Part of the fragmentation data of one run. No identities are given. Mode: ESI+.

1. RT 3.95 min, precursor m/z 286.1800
>50%: 198.0901, 286.1783
15-50%: 159.0693, 162.0552, 172.0752, 175.0629, 176.0690, 184.0748, 186.0845, 212.1049, 226.1072, 270.1853
4-15%: 185.8232, 218.0807

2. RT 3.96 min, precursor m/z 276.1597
>50%: 175.0630, 274.1827
15-50%: 146.0500, 147.0678, 273.2090
4-15%: 132.0427, 148.0656, 159.0669, 172.0751, 176.0668, 187.1027, 188.0742, 191.9375, 202.0888

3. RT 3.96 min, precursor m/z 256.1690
>50%: 159.0663, 175.0627, 184.0749, 198.0896
15-50%: 172.0768, 174.0512, 183.0671, 185.0831, 186.0570, 212.1108
4-15%: 147.0668, 158.0598, 162.0517, 199.0858

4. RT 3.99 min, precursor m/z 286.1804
>50%: 159.0701, 286.1764
15-50%: 147.0667, 160.0754, 162.0551, 172.0751, 176.0726, 183.0715, 184.0737, 185.0782, 186.0559, 188.0721, 198.0897, 212.1072

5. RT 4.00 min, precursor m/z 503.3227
>50%: 244.1712
15-50%: 260.1608
4-15%: 153.1290, 171.1420, 184.1326, 189.1571, 211.1336, 212.0979, 242.1585, 245.1689, 246.1524, 258.1812, 261.1653, 309.6884

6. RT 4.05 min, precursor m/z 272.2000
>50%: 272.2000
15-50%: 159.0683, 172.0745, 184.0757, 270.1847
4-15%: 160.0728, 173.0771, 175.0590, 185.0817, 186.0895, 198.0882
<4%: 118.0635, 188.0690, 200.1028

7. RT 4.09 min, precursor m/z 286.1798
>50%: 159.0666, 184.0752, 198.0908, 286.1786
15-50%: 174.0511, 175.0652, 183.0683, 185.0829
4-15%: 120.0455, 132.0427, 158.0570, 160.0703, 200.0754, 226.1282

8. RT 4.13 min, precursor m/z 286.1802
>50%: 159.0659, 184.0772, 286.1762
15-50%: 147.0711, 158.0578, 162.0540, 172.0720, 174.0569, 175.0607, 186.0792, 198.0903, 202.0819, 212.1019, 284.1934

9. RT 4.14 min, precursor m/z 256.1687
>50%: 159.0674, 172.0765, 175.0614, 186.0586
15-50%: 146.0602, 173.0816, 174.0545, 184.0750, 185.0793, 201.0774, 234.9482
4-15%: 121.0601, 188.0667, 199.0947

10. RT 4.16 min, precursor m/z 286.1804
>50%: 286.1791
15-50%: 159.0688, 162.0526, 172.0750, 175.0605, 184.0755, 186.0632, 198.0898
4-15%: 158.0574, 183.0725, 185.0795, 199.0904, 200.0743, 212.1088

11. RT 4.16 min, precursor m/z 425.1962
>50%: 425.1899
15-50%: 289.0108, 307.0154, 313.0682
4-15%: 153.9634, 193.0119, 207.0323, 231.9430, 277.9387, 298.9916, 301.9970, 308.0417, 314.0849, 333.9835

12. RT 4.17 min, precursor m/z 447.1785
>50%: 447.1747
4-15%: 125.9319, 166.1623, 168.0161, 170.9648, 184.9813, 185.0853, 196.9772, 212.9808, 293.1459, 300.0175
<4%: 240.9737, 335.0426, 386.2646

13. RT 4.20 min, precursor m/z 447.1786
>50%: 447.1757
15-50%: 125.9364
4-15%: 104.0649, 139.9539, 153.9636, 157.0636, 182.9671, 183.9743, 196.9844, 212.9845, 260.0132, 260.1469, 335.0565, 373.1371

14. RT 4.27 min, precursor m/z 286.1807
>50%: 198.0888, 286.1786
15-50%: 159.0673, 172.0746, 175.0629, 183.0680, 184.0735, 185.0827
4-15%: 158.0600, 162.0522, 173.0802, 199.0932, 212.1023, 240.1351

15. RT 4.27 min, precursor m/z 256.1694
>50%: 159.0658, 184.0761, 186.0546, 256.1693
15-50%: 146.0558, 172.0781, 175.0638, 185.0797, 188.0678
4-15%: 130.0652, 160.0714, 173.0839, 176.0667, 202.0873

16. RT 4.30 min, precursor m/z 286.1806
>50%: 159.0651, 198.0907, 286.1790
15-50%: 172.0768, 175.0598, 183.0674, 184.0754, 199.0948, 284.2004
4-15%: 158.0597, 162.0522, 185.0823, 212.1098, 226.1216

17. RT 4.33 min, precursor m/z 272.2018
>50%: 272.2017
15-50%: 159.0676, 172.0748, 184.0751, 270.1852
4-15%: 160.0717, 173.0779, 185.0814, 186.0883
<4%: 146.0620, 168.0798, 175.0611, 187.0928, 198.0910

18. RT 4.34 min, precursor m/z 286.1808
>50%: 159.0675, 286.1796
15-50%: 158.0584, 175.0615, 184.0737, 198.0916
4-15%: 162.0533, 172.0726, 183.0685, 185.0818, 188.0732, 199.0970, 240.1364, 284.1987

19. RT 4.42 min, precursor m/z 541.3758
>50%: 270.1849, 272.2006
4-15%: 271.1883, 273.2031
<4%: 165.0713, 185.0853, 186.9893, 233.1093, 337.0893, 396.1739, 435.2823, 451.4816, 514.8179, 538.9724

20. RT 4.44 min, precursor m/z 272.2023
>50%: 272.2015
15-50%: 159.0683, 172.0750, 184.0760, 270.1863
4-15%: 160.0711, 185.0818, 186.0899
<4%: 158.0582, 168.0803, 173.0813, 175.0616, 198.0906, 199.0947

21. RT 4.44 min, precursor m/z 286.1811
>50%: 159.0677, 286.1804
15-50%: 158.0586, 162.0544, 172.0765, 175.0617, 183.0674, 184.0748, 186.0817, 198.0908
4-15%: 160.0712, 176.0678, 188.0704, 284.2013

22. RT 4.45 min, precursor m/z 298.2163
>50%: 172.0744, 298.2166
15-50%: 159.0687, 173.0829, 184.0723
4-15%: 120.0386, 160.0734, 186.0884, 188.0718, 210.0846, 212.1074, 220.8949, 238.9754, 296.2018

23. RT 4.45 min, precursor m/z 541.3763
>50%: 270.1860, 272.2000
15-50%: 271.1914
4-15%: 273.2011
<4%: 172.0723, 185.0894, 221.1413, 260.1673, 268.1753, 269.1260, 274.2061, 303.1393, 379.7160, 438.3733

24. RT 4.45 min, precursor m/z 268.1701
>50%: 159.0671, 184.0751
15-50%: 172.0744, 185.0831
4-15%: 160.0715, 168.0795, 186.0892, 198.0926
<4%: 145.0491, 156.0745, 169.0851, 173.0840, 199.1019, 200.1044

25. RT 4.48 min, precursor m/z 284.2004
>50%: 159.0662, 184.0755, 198.0915
15-50%: 146.0592, 158.0592, 160.0751, 172.0756, 175.0619, 183.0720, 185.0841, 186.0619, 199.0946, 240.1386, 284.2012

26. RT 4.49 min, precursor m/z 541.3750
>50%: 270.1846, 272.2019
4-15%: 271.1928, 273.2076, 326.2250
<4%: 159.0671, 172.0725, 184.0898, 269.9887, 286.1711, 288.1802, 369.1954, 438.3605, 539.2695

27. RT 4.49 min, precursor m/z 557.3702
>50%: 270.1848, 272.1991, 286.1795, 288.1969
4-15%: 168.9762, 197.0849, 202.0825, 226.9710, 271.1939, 273.2029, 284.2013, 287.1806, 289.2028, 332.9250

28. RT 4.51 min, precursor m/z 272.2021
>50%: 272.2025
15-50%: 159.0680, 172.0749, 184.0760, 270.1855
4-15%: 160.0716, 168.0805, 173.0822, 175.0623, 185.0823, 186.0875
<4%: 158.0594, 188.0734, 198.0905

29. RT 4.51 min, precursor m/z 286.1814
>50%: 159.0677, 198.0908, 286.1802
15-50%: 162.0535, 172.0752, 175.0627, 184.0747, 185.0804, 186.0855
4-15%: 158.0592, 160.0719, 183.0670, 199.0972, 284.2003

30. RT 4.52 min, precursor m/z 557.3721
>50%: 270.1841, 272.2006, 286.1808
15-50%: 271.1951, 273.2013, 288.1949
4-15%: 188.1069, 284.1974, 287.1791, 289.1946, 298.2101, 508.7336
<4%: 235.0993, 314.2260

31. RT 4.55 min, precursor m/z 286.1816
>50%: 159.0673, 184.0744, 198.0909, 286.1806
15-50%: 158.0587, 162.0535, 172.0757, 175.0632, 212.1076, 284.1990
4-15%: 183.0673, 185.0816, 188.0706, 199.0964

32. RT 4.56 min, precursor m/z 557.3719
>50%: 270.1844, 286.1788
15-50%: 271.1856, 272.1993, 288.1963
4-15%: 198.0972, 273.2110, 284.2003, 287.1808
<4%: 160.0815, 184.0724, 185.0890, 289.1965, 299.2285

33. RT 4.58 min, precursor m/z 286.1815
>50%: 159.0670, 198.0909, 286.1816
15-50%: 162.0543, 172.0753, 175.0616, 183.0661, 184.0753, 186.0650, 284.1994
4-15%: 158.0588, 160.0738, 185.0795, 199.0931

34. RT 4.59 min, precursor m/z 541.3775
>50%: 270.1852, 272.2007
15-50%: 271.1875
4-15%: 273.2026

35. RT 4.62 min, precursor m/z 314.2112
>50%: 159.0661, 184.0754, 314.2098
15-50%: 160.0714, 162.0527, 172.0772, 173.0774, 175.0662, 185.0846, 188.0754, 198.0882, 210.0886
4-15%: 145.0486, 176.0704

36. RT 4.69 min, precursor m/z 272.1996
>50%: 159.0668, 272.2001
15-50%: 184.0753, 270.1818
4-15%: 172.0764, 173.0794, 175.0607, 185.0810, 186.0655
<4%: 160.0691, 168.0824, 182.0973, 187.0556, 188.0746

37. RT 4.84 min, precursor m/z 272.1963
>50%: 272.1979
15-50%: 159.0690, 172.0728, 175.0610, 184.0722, 186.0527, 270.1851
4-15%: 145.0639, 160.0685, 168.0823, 174.0646, 185.0854, 196.0658, 202.0912

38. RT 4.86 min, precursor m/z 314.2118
>50%: 159.0679, 314.2100
15-50%: 158.0578, 172.0736, 175.0636, 184.0748
4-15%: 146.0586, 160.0713, 174.0554, 188.0730, 198.0936, 216.1019, 296.2031, 312.2236

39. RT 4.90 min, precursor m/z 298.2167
>50%: 159.0687, 172.0745, 298.2160
15-50%: 173.0777, 184.0744, 185.0802, 210.0916, 296.1980
4-15%: 168.0826, 183.0715, 186.0924, 196.0752, 197.0850, 211.1019

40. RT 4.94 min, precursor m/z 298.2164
>50%: 298.2160
15-50%: 159.0689, 172.0750, 184.0704
4-15%: 130.0654, 160.0674, 168.0810, 173.0809, 174.0850, 185.0812, 186.0895, 198.0893, 210.0914, 296.2007

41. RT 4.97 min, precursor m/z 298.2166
>50%: 159.0675, 298.2172
15-50%: 172.0759, 184.0761, 185.0813
4-15%: 160.0751, 168.0777, 173.0831, 186.0880, 200.1027, 210.0885, 296.2000
<4%: 183.0671, 211.0875

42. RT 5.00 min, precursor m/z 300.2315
>50%: 298.2164, 300.2322
15-50%: 159.0670, 172.0754, 184.0769, 185.0824
4-15%: 160.0694, 168.0803, 173.0832, 186.0900
<4%: 169.0754, 174.0819, 198.0859, 199.0944

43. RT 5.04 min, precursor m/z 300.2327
>50%: 298.2164, 300.2324
15-50%: 159.0679, 172.0755, 184.0744, 185.0828
4-15%: 160.0723, 186.0886
<4%: 158.0610, 168.0819, 173.0791, 198.0923, 199.1035, 256.1734

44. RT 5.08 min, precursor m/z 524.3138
>50%: 211.1307, 357.1886, 381.2595
15-50%: 329.1587
4-15%: 85.0255, 153.1311, 171.1369, 176.9986, 183.1016, 187.0608, 189.1487, 358.1961, 379.2420, 405.0668

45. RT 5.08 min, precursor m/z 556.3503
>50%: 556.3529
4-15%: 211.1340, 214.0802, 221.1415, 223.0032, 262.1143, 298.2431, 357.1819, 358.1945, 407.2723, 410.2920, 419.2361, 553.3320, 554.3230

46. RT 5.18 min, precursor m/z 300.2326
>50%: 298.2164, 300.2319
15-50%: 159.0674, 172.0755, 184.0752
4-15%: 160.0710, 168.0813, 185.0814, 186.0882
<4%: 158.0577, 173.0810, 187.0924, 198.0899, 214.1191

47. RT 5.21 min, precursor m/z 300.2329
>50%: 300.2324
15-50%: 159.0670, 172.0757, 298.2169
4-15%: 184.0751, 185.0825, 186.0907
<4%: 160.0703, 168.0799, 173.0817, 175.0618, 177.0457, 187.0904, 198.0947

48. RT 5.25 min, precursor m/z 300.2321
>50%: 300.2324
15-50%: 159.0683, 172.0732, 298.2153
4-15%: 184.0757
<4%: 116.0501, 160.0774, 173.0838, 177.0751, 185.0834, 186.0858, 200.0690, 228.1403, 244.1671

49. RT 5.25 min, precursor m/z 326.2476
>50%: 326.2476
15-50%: 172.0766, 324.2318
4-15%: 159.0659, 160.0721, 173.0787, 184.0756, 185.0814, 186.0875, 198.0915
<4%: 146.0563, 183.0625, 199.1003, 200.1032

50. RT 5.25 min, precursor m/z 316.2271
>50%: 314.2119, 316.2284
15-50%: 159.0694, 162.0544, 172.0752, 175.0616, 184.0741
4-15%: 146.0591, 160.0688, 174.0532, 186.0937, 188.0709, 198.0937, 263.1165

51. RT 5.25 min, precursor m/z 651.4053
>50%: 649.4549, 651.4106
15-50%: 153.1275, 171.1405
4-15%: 89.0630, 107.0842, 144.0756, 168.1075, 177.1091, 189.1495, 240.1104, 293.1249, 451.6590, 648.3805

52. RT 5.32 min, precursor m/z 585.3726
>50%: 585.3709
4-15%: 133.0922, 141.0766, 177.1086, 263.0436, 286.1815, 297.2419, 304.1833, 324.2245, 393.2235, 423.1207, 447.2526, 583.3630
<4%: 311.2610

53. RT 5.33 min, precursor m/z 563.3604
>50%: 563.3580
15-50%: 561.3907
4-15%: 120.0735, 139.0550, 179.0992, 289.1797, 290.1851, 301.1227, 377.1368, 379.1696, 546.5163
<4%: 218.1090, 260.1569, 380.1632

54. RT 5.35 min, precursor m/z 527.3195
>50%: 211.1298, 357.1877, 381.2571, 527.3187
15-50%: 358.1879
4-15%: 83.0853, 120.0804, 143.0290, 169.0445, 171.1371, 177.1171, 187.0624, 382.2652, 383.2647

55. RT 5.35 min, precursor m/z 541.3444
>50%: 541.3412
15-50%: 395.2714
4-15%: 140.0790, 183.0963, 192.1054, 211.1287, 225.1444, 267.1533, 307.1364, 315.1754, 357.2119, 371.2004, 396.2882, 538.3456

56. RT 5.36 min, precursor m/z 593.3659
>50%: 593.3614
15-50%: 89.0613, 144.0771
4-15%: 86.8749, 177.1086, 212.1259, 266.1332, 305.1512, 311.2497, 334.1933, 376.2831, 405.8749, 542.3666, 591.6778

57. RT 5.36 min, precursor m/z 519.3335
>50%: 519.3305
4-15%: 149.1371, 153.1263, 167.1415, 171.1348, 172.1475, 177.1086, 185.1548, 360.1873, 517.3746
<4%: 95.0839, 135.1213, 165.1287, 208.0792

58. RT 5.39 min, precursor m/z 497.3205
>50%: 497.3193
15-50%: 494.3231
4-15%: 93.0711, 97.0606, 111.0512, 181.1525, 199.1663, 200.1661, 203.1349, 244.1667, 289.2523, 396.3775, 405.3105, 495.2665

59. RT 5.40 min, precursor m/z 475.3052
>50%: 251.0409, 475.3075
15-50%: 276.1673, 307.1087, 363.1774
4-15%: 89.0606, 161.1317, 177.1173, 179.0567, 252.0378, 264.9806, 364.1733, 377.1990, 473.3459

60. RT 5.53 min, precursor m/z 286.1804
>50%: 175.0643, 186.0538, 286.1807
4-15%: 146.0631, 147.0674, 158.0610, 174.0578, 176.0667, 187.0556, 188.0696, 207.2065, 216.1084, 228.0955, 284.1900

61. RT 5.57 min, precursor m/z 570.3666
>50%: 570.3690
4-15%: 89.0449, 191.1968, 237.1268, 248.1069, 286.1819, 288.2019, 328.2198, 332.2740, 338.0972, 371.2437, 421.2779, 444.2523, 567.3804

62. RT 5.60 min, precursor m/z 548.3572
>50%: 548.3567
15-50%: 545.3661
4-15%: 85.0254, 95.0864, 171.1388, 177.1088, 211.1339, 259.1505, 289.1330, 305.1331, 357.1977, 364.1786, 371.2188, 546.3637

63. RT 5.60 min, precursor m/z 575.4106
>50%: 575.4152
15-50%: 379.1656
4-15%: 173.0772, 235.1187, 286.1925, 293.2117, 311.1713, 331.1825, 380.1718
<4%: 104.9968, 188.0544, 233.1194, 571.8830, 573.0878

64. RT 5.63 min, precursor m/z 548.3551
>50%: 545.3702, 548.3517
15-50%: 546.3657
4-15%: 109.0785, 113.0957, 137.1375, 153.1264, 156.1542, 171.1372, 260.1760, 273.1459, 305.1577, 306.1543, 544.8191

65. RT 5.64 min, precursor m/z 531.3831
>50%: 153.1269, 531.3880
15-50%: 95.0843, 135.1167, 163.1476, 171.1370, 181.1568, 199.1705
4-15%: 109.1016, 111.0780, 137.1325, 155.1364, 179.1403, 237.1364

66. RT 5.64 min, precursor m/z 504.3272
>50%: 501.3330, 504.3246
4-15%: 104.9968, 153.1264, 170.0632, 180.0473, 207.0600, 224.0800, 306.0316, 319.1326, 406.7492, 443.3156, 502.3271

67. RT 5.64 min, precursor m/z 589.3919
>50%: 589.3884
15-50%: 407.1906
4-15%: 150.1048, 192.1055, 211.1246, 279.1091, 307.0137, 349.1679, 381.3076, 459.8225, 461.2314, 525.4302, 531.3827, 587.3665

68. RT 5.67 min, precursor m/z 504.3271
>50%: 319.1363, 501.3422
15-50%: 443.3322, 502.3455, 504.3279
4-15%: 151.0671, 207.0512, 219.1745, 260.1678, 261.1351, 307.1147, 314.2376, 320.1321, 501.8454

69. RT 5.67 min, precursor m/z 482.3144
>50%: 482.3124
4-15%: 103.0209, 293.2122, 417.3201

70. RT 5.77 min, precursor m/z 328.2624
>50%: 326.2463, 328.2609
15-50%: 159.0676, 172.0749, 184.0744
4-15%: 173.0811, 185.0824, 198.0867
<4%: 160.0654, 168.0836, 203.1440, 214.1207, 253.2637, 256.1732

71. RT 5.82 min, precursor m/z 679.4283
>50%: 677.4719
15-50%: 153.1264, 171.1348, 199.1664
4-15%: 103.0398, 123.1236, 129.0928, 154.1293, 182.1570, 191.1608, 193.1134, 239.0831, 246.1920, 257.1118

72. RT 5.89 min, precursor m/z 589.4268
>50%: 589.4272
4-15%: 102.0525, 153.1262, 189.1571, 204.0622, 262.1241, 387.1796, 476.2728, 544.3276
<4%: 257.1122, 289.2085, 315.2205, 495.0737

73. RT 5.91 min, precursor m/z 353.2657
>50%: 159.0678, 172.0736, 184.0719
15-50%: 118.0840, 160.0731, 186.0905
4-15%: 144.0827, 146.0634, 198.0905, 228.1337

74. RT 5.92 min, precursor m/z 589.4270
>50%: 589.4188
15-50%: 256.2643
4-15%: 144.0750, 219.1264, 233.2258, 259.2525, 260.1564, 333.2729, 377.1608, 397.0493, 411.2080, 433.1831, 483.2390, 495.0742

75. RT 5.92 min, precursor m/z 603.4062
>50%: 603.4036
15-50%: 407.1932
4-15%: 140.9628, 244.1362, 288.9914, 301.1222, 361.2642, 363.3753, 379.1565, 405.2119, 453.2434, 545.4049, 574.7355, 584.5107

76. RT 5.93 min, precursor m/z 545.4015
>50%: 545.3975
4-15%: 153.1225, 167.1376, 181.1501, 185.1544, 199.1657, 244.1561, 286.1782, 288.2010, 326.2010, 328.2996, 332.1103, 458.3192, 507.3528

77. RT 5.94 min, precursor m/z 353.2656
>50%: 159.0700, 172.0742, 173.0791, 186.0950, 353.2648
15-50%: 185.0853, 198.0969, 199.0940, 200.1116, 242.1585, 270.2039, 271.1897, 299.2230, 313.2093

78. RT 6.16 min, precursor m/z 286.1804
>50%: 286.1788
15-50%: 175.0663, 184.0734, 186.0541, 187.0572, 188.0715, 189.0781, 200.0697
4-15%: 162.0632, 172.0805, 182.0626, 185.8230, 202.0820, 215.1035

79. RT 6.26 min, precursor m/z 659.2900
>50%: 659.2865
4-15%: 308.9148, 391.1708, 441.1932
<4%: 423.1595, 637.2816, 655.6279

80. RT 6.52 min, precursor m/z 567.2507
>50%: 294.0602
15-50%: 295.0665, 567.2538
4-15%: 139.1151, 163.1525, 168.1485, 181.1523, 266.0642, 266.2685, 267.0643, 312.0150, 368.3445, 399.0594, 529.4850

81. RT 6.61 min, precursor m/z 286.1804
>50%: 175.0598, 186.0520, 286.1800
15-50%: 159.0681, 176.0740, 188.0659, 284.2947
4-15%: 118.0703, 148.0733, 158.0621, 172.0722, 198.0880, 199.1031, 202.0822

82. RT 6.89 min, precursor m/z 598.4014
>50%: 596.2889, 598.3996
4-15%: 80.0517, 171.1287, 240.1689, 244.1265, 247.2537, 275.1191, 286.1747, 294.1945, 307.0022, 310.1597, 497.2759, 554.4570

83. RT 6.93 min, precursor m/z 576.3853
>50%: 576.3839
4-15%: 89.0629, 116.0087, 272.0831, 333.1807, 361.1440, 417.2024, 538.3223, 543.2582, 550.5175, 569.3099

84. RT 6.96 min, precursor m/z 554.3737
>50%: 554.3691
15-50%: 340.3172, 551.3888, 551.6274, 552.3959
4-15%: 147.0749, 177.1175, 182.8984, 227.1173, 284.1693, 286.1714, 319.1265, 366.1524, 552.6222

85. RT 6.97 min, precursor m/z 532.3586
>50%: 532.3572
4-15%: 175.0959, 236.1269, 277.2067, 311.2505, 329.2436, 372.2394, 377.2119, 465.2108, 494.4164, 528.3721, 529.4096, 530.3960

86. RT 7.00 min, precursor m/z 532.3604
>50%: 532.3641
4-15%: 105.9987, 133.0853, 137.1304, 245.1244, 312.1848, 312.2637, 329.2605, 378.2900, 397.2291, 402.3141, 433.3842, 465.4174, 530.2602

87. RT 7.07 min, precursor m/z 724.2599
>50%: 683.2299
15-50%: 684.2314, 685.2297
4-15%: 415.1028, 417.1043, 667.1989, 668.1908, 686.2343
<4%: 223.0510, 241.1938, 333.0324, 359.0427, 627.1599, 669.1876

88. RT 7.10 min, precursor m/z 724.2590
>50%: 683.2320, 685.2280
15-50%: 667.2009, 684.2362
4-15%: 333.0321, 359.0468, 399.0759, 415.1065, 417.1216, 668.2002, 669.2009, 686.2298, 721.3585, 722.3633

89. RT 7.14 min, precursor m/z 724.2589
>50%: 683.2328
15-50%: 684.2361, 685.2301
4-15%: 279.1174, 359.0439, 415.1076, 433.1246, 627.1685, 628.1671, 667.2010, 668.2061, 669.1960, 686.2319
<4%: 399.0831

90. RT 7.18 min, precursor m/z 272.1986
>50%: 272.1987
15-50%: 159.0694, 172.0755, 184.0759, 185.0806, 186.0580, 270.1854
4-15%: 158.0557, 160.0815, 173.0772, 174.0934, 175.0579, 188.0715, 226.1265

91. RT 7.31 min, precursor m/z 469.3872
>50%: 469.3828
15-50%: 368.3532
4-15%: 312.2940, 328.3191, 347.9301, 394.3745
<4%: 261.1551, 311.2931, 369.3541, 412.3809, 425.2342, 466.4065

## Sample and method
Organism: Pseudomonas aeruginosa
Instrument: microTOF LC
Preparation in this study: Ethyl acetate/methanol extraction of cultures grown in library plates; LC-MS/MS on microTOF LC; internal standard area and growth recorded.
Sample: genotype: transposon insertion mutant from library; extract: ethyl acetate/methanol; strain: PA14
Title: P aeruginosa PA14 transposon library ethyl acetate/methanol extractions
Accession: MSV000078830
